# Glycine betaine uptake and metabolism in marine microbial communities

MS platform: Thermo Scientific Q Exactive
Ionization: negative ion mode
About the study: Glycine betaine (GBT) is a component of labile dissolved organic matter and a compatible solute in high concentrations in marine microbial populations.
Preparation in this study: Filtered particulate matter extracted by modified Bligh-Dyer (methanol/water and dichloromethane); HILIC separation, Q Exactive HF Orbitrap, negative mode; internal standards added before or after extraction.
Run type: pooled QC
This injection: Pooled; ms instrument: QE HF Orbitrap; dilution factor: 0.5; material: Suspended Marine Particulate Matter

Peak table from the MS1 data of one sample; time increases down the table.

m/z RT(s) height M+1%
92.024 764 5.4e5 -
136.051 764 5.2e5 -
82.029 764 5.1e5 -
163.062 764 4.8e5 -
66.009 764 4.0e5 -
123.055 764 3.2e5 -
150.067 764 3.2e5 -
65.997 764 3.0e5 -
86.024 764 2.8e5 -
375.132 764 1.9e5 -
97.040 764 1.9e5 -
61.005 764 1.8e5 -
119.024 764 1.5e5 -
74.024 764 1.5e5 -
223.925 765 1.1e5 -
239.924 766 8.4e4 -
61.009 767 1.5e5 -
112.998 767 1.4e5 -
103.998 768 3.0e5 -
60.957 769 2.2e5 -
210.059 769 2.1e5 -
181.014 771 1.7e5 -
249.970 771 1.5e5 -
171.138 771 1.3e5 -
198.956 771 1.1e5 -
120.056 772 6.3e5 -
121.051 772 6.1e5 -
105.045 772 5.5e5 -
159.067 772 5.4e5 -
150.067 772 5.4e5 -
122.035 772 5.4e5 -
118.040 772 5.2e5 -
134.035 772 5.1e5 -
123.055 772 4.7e5 -
186.078 772 4.4e5 -
107.024 772 4.1e5 -
147.067 772 3.9e5 -
162.067 772 3.9e5 -
81.045 772 3.9e5 -
177.078 772 3.7e5 -
202.073 772 3.7e5 -
110.035 772 3.6e5 -
95.024 772 3.6e5 -
133.051 772 3.4e5 -
111.055 772 3.4e5 -
149.046 772 3.2e5 -
175.062 772 3.1e5 -
138.066 772 3.1e5 -
116.024 772 2.4e5 -
144.056 772 2.4e5 -
173.083 772 2.2e5 -
187.062 772 2.1e5 -
190.073 772 1.9e5 -
265.910 772 1.8e5 -
97.040 772 1.8e5 -
87.008 772 1.7e5 -
312.902 772 1.5e5 -
338.897 772 1.5e5 -
157.086 772 9.9e4 -
90.009 773 3.9e5 -
190.918 773 1.3e5 -
237.124 773 1.3e5 -
116.934 773 1.4e5 -
184.007 773 1.3e5 -
319.875 773 1.2e5 -
199.170 773 1.1e5 -
132.983 774 3.3e5 -
172.976 774 2.6e5 -
103.003 774 2.6e5 -
74.024 774 2.3e5 -
206.952 774 1.9e5 -
297.886 774 1.7e5 -
99.019 776 2.2e5 -
112.985 776 1.6e5 -
166.022 776 1.5e5 -
222.930 776 1.2e5 -
133.984 776 9.8e4 -
61.027 777 3.1e5 -
245.914 777 1.3e5 -
256.237 777 1.2e5 -
118.040 778 5.2e5 -
256.891 778 2.1e5 -
60.975 778 1.8e5 -
129.091 778 1.3e5 -
201.078 778 1.3e5 -
119.024 778 1.2e5 -
309.893 778 8.5e4 -
121.029 779 4.1e5 -
228.932 779 1.8e5 -
223.925 779 1.2e5 -
134.072 779 8.8e4 -
61.009 780 1.6e5 -
141.001 780 7.0e4 -
184.937 781 1.7e5 -
412.850 781 1.2e5 -
182.955 781 8.6e4 -
61.002 782 4.9e5 -
214.081 782 1.3e5 -
140.965 783 4.3e5 -
148.961 783 4.2e5 -
